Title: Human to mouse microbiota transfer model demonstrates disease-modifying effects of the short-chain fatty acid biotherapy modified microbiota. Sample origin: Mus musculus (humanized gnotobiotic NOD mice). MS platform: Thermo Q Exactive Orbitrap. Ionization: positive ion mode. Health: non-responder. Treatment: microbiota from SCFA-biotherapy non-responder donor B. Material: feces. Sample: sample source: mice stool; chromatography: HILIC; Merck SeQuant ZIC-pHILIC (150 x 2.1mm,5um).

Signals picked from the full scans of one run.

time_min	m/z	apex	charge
3.21	634.5419	1.4e7	1
3.21	490.4268	1.4e7	-
3.21	680.4755	6.5e6	1
3.22	608.4661	6.5e6	1
3.25	636.5567	9.2e6	1
3.33	429.3735	9.6e6	-
3.34	734.5756	7.8e6	1
3.36	736.5900	6.4e6	1
3.39	535.2718	6.8e6	-
3.42	495.3093	7.5e6	1
3.44	420.3125	2.2e7	1
3.48	372.3114	1.1e8	1
3.48	355.2849	4.7e7	1
3.48	283.2638	2.0e7	1
3.48	314.2695	2.0e7	1
3.48	318.3008	1.7e7	1
3.48	370.2957	1.5e7	1
3.48	263.2375	1.4e7	1
3.48	337.2741	1.1e7	1
3.48	374.3274	7.6e6	1
3.48	327.2326	6.5e6	-
3.50	299.2591	1.6e7	1
3.50	316.2852	1.5e7	1
3.51	279.2324	7.2e7	1
3.51	295.2273	4.0e7	1
3.51	217.1592	2.2e7	1
3.51	312.2539	9.9e6	1
3.53	277.2168	2.8e7	1
3.53	281.2487	1.0e7	-
3.54	393.2864	1.0e7	-
3.57	353.2692	3.4e7	1
3.57	351.2534	1.1e7	-
3.57	293.2117	9.7e6	1
3.59	388.3065	9.0e6	-
3.60	235.1699	2.4e7	1
3.60	330.2646	1.5e7	1
3.60	398.2006	8.3e6	1
3.62	215.1436	1.0e7	1
3.63	297.2430	6.7e7	1
3.63	432.2390	8.8e6	-
3.69	396.1846	1.2e7	-
3.71	315.2536	6.0e7	1
3.71	490.2916	2.7e7	1
3.71	332.2802	1.6e7	1
3.72	233.1541	1.2e7	1
3.78	317.2692	7.1e6	1
3.87	489.3100	6.9e6	-
3.93	568.3413	6.9e6	-
3.95	207.1598	7.2e6	-
4.01	397.1796	7.3e6	-
4.04	496.3410	1.2e7	-
4.05	520.3389	6.6e6	1
4.08	454.2939	2.6e7	1
4.08	348.2750	7.4e6	-
4.25	441.2810	7.9e6	-
4.26	651.3611	2.3e7	1
4.31	440.2781	3.5e7	-
4.31	410.3273	1.2e7	-
4.34	426.2636	9.0e6	1
4.43	245.1865	2.0e7	1
4.48	439.3579	9.8e6	-
4.49	593.3342	2.1e7	1
4.54	592.3225	7.5e6	-
4.60	591.3190	2.0e7	-
4.61	231.1708	1.2e7	-
4.67	452.3127	8.7e6	1
4.69	468.3080	1.6e7	1
4.82	426.3223	2.8e7	1
4.85	639.3247	3.1e7	1
4.85	405.2180	1.0e7	-
4.85	362.2542	9.8e6	-
4.90	231.1709	2.0e7	1
4.90	391.2085	1.9e7	1
4.90	425.1926	1.6e7	1
4.90	351.1556	1.1e7	1
4.91	297.1446	1.2e7	1
4.94	373.2337	1.2e7	-
4.99	306.1487	3.7e7	1
5.00	349.1515	3.3e7	1
5.05	217.1550	7.4e6	1
5.12	377.1924	8.4e6	-
5.22	439.3577	9.5e6	1
5.22	457.3682	9.1e6	1
5.41	441.3733	8.9e6	-
5.75	426.3220	1.0e7	1
5.76	231.1708	1.6e7	1
5.76	639.3240	7.5e6	1
5.78	425.1924	1.0e7	-
5.78	351.1545	7.8e6	-
5.81	380.1343	1.1e7	1
5.81	297.1444	1.1e7	1
5.81	391.2084	1.1e7	1
5.81	211.1335	9.8e6	1
5.82	114.0915	6.9e6	-
5.85	272.1127	7.6e6	-
5.88	306.1487	2.2e7	1
5.88	253.0711	9.4e6	-
5.90	203.1396	1.1e7	1
5.91	342.1547	1.1e7	1
5.91	289.1116	1.0e7	1
5.94	127.0390	1.6e7	1
5.96	352.1387	7.4e6	1
5.96	243.0870	7.1e6	-
5.99	288.1082	7.4e7	-
6.00	235.1080	6.5e6	-
6.02	312.1079	6.6e6	-
6.03	212.0954	1.0e7	-
6.05	271.0816	3.0e8	1
6.05	382.1497	1.1e7	1
6.15	256.0690	1.9e7	-
6.22	100.0758	1.8e8	1
6.22	255.0656	1.1e8	-
6.28	199.1447	7.0e6	-
6.34	123.0555	6.2e7	-
6.37	142.0866	7.0e6	1
6.46	160.0972	6.2e7	-
6.46	293.0635	3.9e7	1
6.47	563.1378	9.1e6	1
6.53	273.0977	1.2e7	1
7.51	340.2602	2.5e7	2
7.56	289.1118	1.1e7	-
7.57	426.3224	8.6e6	1
7.59	453.3445	1.2e8	1
7.59	470.3712	2.6e7	1
7.59	639.3245	1.0e7	1
7.59	425.1927	1.0e7	-
7.59	391.2083	8.9e6	-
7.59	253.0714	6.8e6	-
7.60	288.1084	7.8e7	-
7.60	679.5122	6.8e7	1
7.60	227.1761	4.3e7	1
7.60	309.0875	2.0e7	1
7.60	475.3264	9.5e6	1
7.60	696.5389	9.4e6	1
7.60	235.1083	7.5e6	1
7.63	271.0818	2.8e8	1
7.63	127.0391	1.6e7	-
7.63	312.1083	1.5e7	-
7.63	454.2948	1.3e7	1
7.63	380.1342	1.0e7	1
7.63	352.1376	7.5e6	-
7.63	294.0977	7.1e6	-
7.65	123.0556	1.7e8	1
7.65	382.1499	3.3e7	1
7.65	344.2801	2.9e7	1
7.65	342.1552	2.8e7	1
7.65	440.2782	2.1e7	1
7.65	312.1439	1.4e7	-
7.65	246.1343	1.3e7	-
7.65	324.1433	1.0e7	-
7.65	236.0925	9.7e6	-
7.65	326.1586	8.0e6	-
7.65	397.1133	7.5e6	1
7.65	340.1384	7.2e6	-
7.65	168.1137	7.0e6	-
7.65	288.2903	6.6e6	-
7.66	160.0973	2.4e8	1
7.66	303.1343	4.4e7	1
7.66	154.0979	4.0e7	1
7.66	235.1195	3.3e7	1
7.66	142.0867	2.2e7	-
7.66	297.1814	1.3e7	-
7.66	226.1193	9.0e6	-
7.66	468.3075	8.2e6	1
7.66	310.1476	7.0e6	-
7.66	283.1657	6.7e6	-
7.68	349.1520	3.0e7	1
7.68	306.1489	2.1e7	1
7.68	273.1815	1.5e7	1
7.68	246.1706	1.3e7	1
7.68	377.1925	9.4e6	1
7.69	273.0977	6.2e7	1
7.69	203.1397	3.5e7	1
7.69	332.1833	1.3e7	1
7.69	334.1652	9.2e6	-
7.69	225.1239	7.9e6	-
7.71	211.1336	1.0e7	1
7.71	193.1230	6.8e6	-
7.72	269.0662	6.6e6	-
7.74	222.0879	2.6e7	1
7.74	233.1501	1.1e7	-
7.75	254.1029	1.8e7	1
7.75	506.2797	1.4e7	1
7.75	255.1458	9.4e6	1
7.75	285.1443	7.8e6	-
7.77	116.0709	4.6e7	1
7.77	180.0661	2.0e7	1
7.80	199.1084	1.4e7	1
7.80	244.1186	1.3e7	1
7.80	229.1552	1.0e7	1
7.80	251.1032	8.4e6	-
7.83	224.1035	2.6e7	1
7.85	258.1090	7.1e7	1
7.85	206.0931	6.7e6	-
7.88	170.0929	1.1e7	-
7.88	151.0619	7.0e6	-
7.89	302.1231	6.3e6	-
7.91	253.1188	1.7e7	1
7.91	450.1609	1.7e7	1
7.91	288.1445	8.7e6	-
7.91	213.0875	6.6e6	1
7.92	271.0607	7.7e6	-
7.94	241.0713	2.7e7	1
7.94	351.1679	8.3e6	1
7.94	276.1084	7.9e6	-
7.95	180.0886	1.2e7	-
7.95	240.1238	1.2e7	1
7.95	293.0637	6.8e6	1
7.97	124.0396	1.6e8	1
8.00	230.1029	8.7e7	1
8.06	212.1037	2.0e7	-
8.07	192.0661	2.9e8	1
8.07	146.0604	1.0e8	1
8.07	174.0555	2.5e7	1
8.07	243.1345	2.5e7	1
8.07	214.0481	1.9e7	1
8.07	190.1080	1.4e7	-
8.09	213.1239	1.3e7	1
8.12	186.1243	7.2e7	1
8.15	615.4044	1.5e7	1
8.16	186.0768	1.1e7	1
8.16	204.0873	6.8e6	-
8.18	250.1079	1.6e7	1
8.18	248.0924	1.1e7	1
8.19	185.0927	1.5e7	-
8.19	313.1396	7.1e6	-
8.21	155.0819	2.8e7	1
8.22	219.1345	1.3e7	-
8.22	256.1300	8.1e6	-
8.22	313.1189	7.2e6	-
8.24	227.1031	3.3e7	1
8.25	113.0712	7.7e6	-
8.28	242.1141	1.6e7	1
8.28	252.1095	9.1e6	-
8.28	224.0924	6.7e6	-
8.30	176.0923	1.0e7	-
8.30	178.0903	9.6e6	-
8.31	128.0821	6.8e6	-
8.37	376.1606	7.1e6	-
8.39	219.0870	2.1e7	1
8.39	170.0817	1.4e7	-
8.41	218.1028	1.2e7	1
8.41	311.1035	9.1e6	-
8.44	401.1153	6.5e6	1
8.47	283.1412	1.1e7	-
8.48	260.1611	8.7e6	-
8.48	252.0871	8.0e6	-
8.50	360.1655	6.5e6	-
8.51	270.0974	3.3e7	1
8.51	192.0885	1.5e7	-
8.53	243.0868	6.9e6	-
8.56	234.0990	1.9e7	1
8.57	248.1136	1.9e7	1
8.57	194.0818	7.2e6	1
8.57	238.0714	6.5e6	-
8.59	116.0708	1.7e8	1
8.59	251.1028	6.5e6	-
8.60	328.1391	2.3e7	1
8.60	375.1927	2.0e7	1
8.60	134.0815	1.2e7	-
8.60	250.1189	1.0e7	-
8.62	319.1293	1.5e7	-
8.62	204.1237	1.3e7	-
8.65	230.1029	5.5e7	1
8.65	189.1240	1.9e7	-
8.65	190.0504	1.1e7	-
8.65	264.1341	8.1e6	1
8.72	220.1185	1.5e7	1
8.72	256.1184	1.3e7	-
8.72	175.0832	9.9e6	-
8.72	220.0821	6.8e6	-
8.74	160.1337	1.6e7	1
8.74	196.0975	9.3e6	-
8.77	229.1188	4.9e7	1
8.77	286.1410	1.9e7	1
8.80	238.1079	1.1e7	1
8.81	450.1608	1.7e7	1
8.81	172.0973	1.4e7	-
8.87	272.1133	4.5e7	1
8.87	222.1164	3.8e7	-
8.87	349.1610	1.6e7	1
8.92	257.1134	1.3e7	-
8.93	227.1395	9.7e6	-
8.95	285.1569	9.0e6	1
8.96	190.1080	1.4e7	-
8.98	300.1202	8.7e6	1
8.99	269.1134	1.7e7	-
8.99	299.1238	7.5e6	-
9.06	269.1253	1.1e7	-
9.06	230.1503	6.5e6	1
9.07	384.1777	6.5e6	-
9.10	230.0486	1.4e7	-
9.15	297.1447	1.4e7	1
9.15	246.0877	9.6e6	1
9.16	264.0983	4.3e7	1
9.16	258.1454	1.8e7	1
9.16	290.1240	1.7e7	-
9.18	180.1024	1.4e8	1
9.18	236.0783	9.4e6	-
9.21	274.1293	6.9e6	-
9.22	616.1877	1.4e7	-
9.22	326.1236	7.0e6	1
9.24	171.0769	1.3e8	1
9.24	379.1715	7.5e6	-
9.25	214.1081	1.2e7	-
9.28	197.0927	7.3e6	-
9.28	322.1434	6.9e6	-
9.30	136.0621	2.0e7	1
9.30	238.1191	2.0e7	1
9.30	188.0924	1.8e7	1
9.30	271.1289	1.4e7	-
9.33	137.0461	5.0e7	1
9.33	237.0852	1.3e7	1
9.34	215.1032	1.7e8	1
9.34	240.0983	2.1e7	1
9.36	242.1028	1.7e7	-
9.36	295.1583	8.9e6	-
9.37	208.0644	1.2e7	-
9.39	268.1181	8.2e6	-
9.39	291.1080	6.8e6	-
9.40	294.1553	6.3e7	-
9.42	278.0890	7.4e6	-
9.43	273.1450	2.2e7	1
9.43	276.1447	6.6e6	-
9.45	156.0659	6.6e6	-
9.46	176.0923	9.0e6	-
9.48	216.1348	1.2e7	1
9.49	146.0816	1.5e7	1
9.49	325.1517	1.2e7	1
9.49	342.1548	1.0e7	-
9.49	259.1123	7.1e6	-
9.54	258.1090	6.3e7	-
9.54	146.1179	3.0e7	1
9.56	166.0729	2.2e7	1
9.56	292.1401	6.9e6	-
9.56	314.1230	6.6e6	-
9.57	281.1502	8.1e6	-
9.57	213.1240	6.4e6	1
9.60	114.0664	7.5e6	-
9.63	206.1030	5.4e7	1
9.68	256.0821	2.4e7	1
9.68	200.1036	1.5e7	1
9.68	270.1338	7.1e6	-
9.75	174.0767	1.9e7	-
9.78	174.1131	1.3e7	1
9.80	271.1408	1.0e8	1
9.80	190.1079	2.2e7	1
9.80	265.1916	1.5e7	-
9.80	260.0671	8.0e6	1
9.87	226.1077	9.3e6	-
9.87	286.1284	8.3e6	-
9.89	158.0927	8.1e6	-
9.90	287.1239	1.1e7	-
9.90	248.1497	8.7e6	-
9.92	120.0810	1.0e8	1
9.93	166.0867	3.7e8	1
9.93	176.1140	1.5e7	-
9.95	186.0879	3.2e7	1
9.98	369.1659	2.8e7	1
9.98	233.1501	1.5e7	-
9.99	255.1344	4.4e7	-
9.99	312.1112	1.3e7	-
9.99	217.1188	1.1e7	1
10.01	237.1240	1.7e7	1
10.02	200.0924	2.5e7	-
10.04	267.1345	2.0e7	1
10.08	226.0387	1.2e7	-
10.08	209.0120	9.2e6	-
10.10	259.1292	2.2e7	1
10.11	184.0974	8.3e6	1
10.13	334.0928	7.6e6	-
10.16	296.1343	1.4e7	-
10.17	137.0461	8.7e7	1
10.19	112.0507	4.1e7	-
10.21	194.0818	6.7e6	1
10.22	275.1971	6.6e6	1
10.24	112.0507	4.8e7	1
10.24	230.1140	2.5e7	1
10.24	228.0982	2.1e7	-
10.28	196.0976	1.2e7	1
10.31	223.0720	9.9e6	-
10.33	174.0225	4.5e7	1
10.33	296.1499	1.3e7	-
10.33	365.1559	8.6e6	-
10.34	244.1183	8.9e6	-
10.34	255.1457	7.6e6	-
10.37	204.1189	6.7e6	-
10.39	286.1411	7.3e6	-
10.40	277.1401	6.5e6	-
10.42	299.1238	1.2e7	1
10.45	160.0742	1.1e7	2
10.45	319.1390	8.9e6	-
10.46	140.0709	2.6e7	1
10.46	144.1023	1.1e7	-
10.46	285.1080	6.6e6	-
10.48	132.1022	4.4e8	1
10.51	86.0965	1.2e7	-
10.52	280.1396	5.1e7	1
10.52	139.1193	1.8e7	-
10.52	130.0501	8.1e6	-
